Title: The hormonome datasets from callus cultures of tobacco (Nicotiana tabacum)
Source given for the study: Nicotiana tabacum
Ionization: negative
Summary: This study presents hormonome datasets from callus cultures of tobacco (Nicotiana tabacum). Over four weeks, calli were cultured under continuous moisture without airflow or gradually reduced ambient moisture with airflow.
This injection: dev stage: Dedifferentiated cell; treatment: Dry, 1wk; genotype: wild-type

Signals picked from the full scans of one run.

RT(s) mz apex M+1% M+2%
872 214.153 1.1e3 - -
873 209.057 1.6e3 - -
873 214.063 1.1e3 - -
874 214.080 9.1e2 - -
874 208.984 1.9e3 - -
875 209.013 1.5e3 - -
876 209.095 5.2e3 - -
876 214.117 4.5e4 - -
878 214.036 1.1e3 - -
878 214.072 1.1e3 - -
878 209.155 1.1e3 - -
880 214.145 4.6e4 - -
882 209.082 2.6e4 - -
883 214.081 1.1e3 - -
884 209.067 1.1e4 - -
885 214.109 3.4e3 - -
886 214.072 8.5e2 - -
887 209.013 1.3e3 - -
889 208.985 1.7e3 - -
891 214.063 1.5e3 - -
891 214.150 1.8e3 - -
891 214.003 1.4e3 - -
893 214.072 1.2e3 - -
893 209.101 3.2e3 - -
893 209.057 1.1e3 - -
897 209.056 1.5e3 - -
898 214.072 9.7e2 - -
898 209.020 7.6e2 - -
899 209.013 2.0e3 - -
900 209.101 9.7e2 - -
902 214.063 1.4e3 - -
903 209.021 8.8e2 - -
903 209.101 8.5e2 - -
905 209.082 2.9e4 - -
907 214.003 1.9e3 - -
908 209.155 2.2e3 - -
910 209.021 9.6e2 - -
911 214.149 8.6e5 - -
913 214.187 1.1e3 - -
914 209.119 3.5e4 - -
914 214.063 1.7e3 - -
916 214.072 9.6e2 - -
919 209.155 2.6e3 - -
919 208.985 1.9e3 - -
920 214.062 1.2e3 - -
920 214.081 8.4e2 - -
920 209.013 1.4e3 - -
922 214.109 1.6e3 - -
922 209.005 6.2e3 - -
924 214.088 2.4e4 - -
927 214.072 9.5e2 - -
927 214.063 1.5e3 - -
928 214.036 7.7e2 - -
931 209.014 1.3e3 - -
932 214.109 1.2e3 - -
932 209.057 1.5e3 - -
933 214.003 2.1e3 - -
933 214.063 1.4e3 - -
936 214.109 1.4e3 - -
937 214.063 1.3e3 - -
938 209.059 2.4e3 - -
939 214.154 1.2e3 - -
942 214.036 9.8e2 - -
943 209.013 1.3e3 - -
943 214.080 9.2e2 - -
945 214.154 1.0e3 - -
945 214.072 9.4e2 - -
948 214.063 1.3e3 - -
950 209.013 1.6e3 - -
951 214.063 1.3e3 - -
955 209.101 3.5e4 - -
956 214.003 1.6e3 - -
958 209.119 2.0e4 - -
959 214.036 1.0e3 - -
961 209.155 1.7e3 - -
962 214.072 1.1e3 - -
962 214.081 8.5e2 - -
963 209.056 1.8e3 - -
964 209.020 8.9e2 - -
965 209.072 2.6e3 - -
966 209.095 4.6e3 - -
967 214.072 1.2e3 - -
968 209.082 2.1e5 - -
968 209.101 1.0e5 - -
972 214.063 1.6e3 - -
973 209.021 7.7e2 - -
973 214.080 7.4e2 - -
974 214.072 1.3e3 - -
976 209.057 1.3e3 - -
979 214.109 1.7e3 - -
981 214.088 1.1e3 - -
984 214.036 1.3e3 - -
986 214.153 1.6e3 - -
988 209.155 2.2e3 - -
988 209.013 1.2e3 - -
988 214.145 6.6e3 - -
989 214.088 1.2e3 - -
992 214.088 6.4e2 - -
992 214.153 1.3e3 - -
993 209.013 1.3e3 - -
993 214.063 1.6e3 - -
994 208.985 1.8e3 - -
995 209.155 1.2e3 - -
996 209.013 1.2e3 - -
998 214.063 1.6e3 - -
999 208.940 3.6e3 - -
999 214.036 9.6e2 - -
999 209.021 1.4e3 - -
1000 214.051 8.3e2 - -
1000 214.153 2.2e3 - -
1001 209.013 1.1e3 - -
1004 209.046 5.8e3 - -
1004 214.063 1.8e3 - -
1004 209.057 2.3e3 - -
1005 214.080 8.3e2 - -
1005 209.020 8.4e2 - -
1006 209.155 1.3e3 - -
1007 209.013 1.1e3 - -
1009 214.003 1.7e3 - -
1009 214.063 1.3e3 - -
1009 214.072 1.0e3 - -
1011 214.109 2.1e3 - -
1011 209.155 1.8e3 - -
1015 209.155 1.2e3 - -
1016 214.063 1.6e3 - -
1017 209.057 1.6e3 - -
1018 209.009 3.7e3 - -
1019 208.984 1.8e3 - -
1019 209.155 8.0e2 - -
1021 333.156 3.8e3 - -
1022 333.148 2.8e3 - -
1023 333.111 2.4e3 - -
1023 333.082 2.2e3 - -
1025 331.187 1.6e3 - -
1027 333.208 2.3e3 - -
1029 333.151 3.9e4 - -
1030 331.141 2.1e4 - -
1035 331.000 1.2e4 - -
1035 331.250 1.2e4 - -
1036 331.120 7.7e3 - -
1038 333.208 1.5e3 - -
1038 333.136 6.8e3 - -
1038 333.229 2.3e3 - -
1038 331.131 4.1e3 - -
1040 331.167 3.1e3 - -
1040 333.111 1.9e3 - -
1044 333.183 2.0e3 - -
1044 333.229 1.8e3 - -
1045 333.022 1.4e3 - -
1048 333.031 6.9e3 - -
1048 333.208 1.8e3 - -
1050 331.240 4.7e5 - -
1050 333.183 1.5e3 - -
1051 333.245 4.0e3 - -
1053 331.104 4.7e3 - -
1054 333.147 1.7e3 - -
1054 331.192 5.4e3 - -
1054 331.167 1.7e3 - -
1061 333.156 4.9e3 - -
1061 333.110 3.3e3 - -
1064 331.192 2.3e3 - -
1066 330.984 1.6e3 - -
1066 331.192 1.8e3 - -
1067 333.147 2.3e3 - -
1067 333.229 2.0e3 - -
1069 331.249 2.8e3 - -
1069 331.192 2.0e3 - -
1069 333.208 1.5e3 - -
1070 333.031 2.6e3 - -
1074 331.177 6.7e4 - -
1076 333.207 1.7e3 - -
1076 331.070 1.5e3 - -
1080 333.168 2.0e6 - -
1080 331.192 2.0e3 - -
1082 331.156 1.1e4 - -
1086 331.167 3.6e3 - -
1089 333.022 1.5e3 - -
1089 331.131 1.7e3 - -
1090 333.147 1.7e3 - -
1091 331.249 1.3e4 - -
1091 333.120 2.1e3 - -
1092 333.075 2.3e3 - -
1093 333.112 1.8e3 - -
1093 330.984 1.4e3 - -
1095 333.023 1.2e3 - -
1096 331.177 6.4e4 - -
1096 331.152 1.4e5 - -
1097 333.157 7.5e3 - -
1098 333.182 1.7e3 - -
1100 333.147 2.2e3 - -
1101 331.240 2.2e3 - -
1102 330.983 1.3e3 - -
1103 333.050 1.2e3 - -
1103 331.131 2.3e3 - -
1104 333.229 4.2e3 - -
1105 333.120 3.4e3 - -
1106 333.192 8.5e4 - -
1108 330.984 1.5e3 - -
1108 331.083 1.2e3 - -
1113 328.149 1.8e3 - -
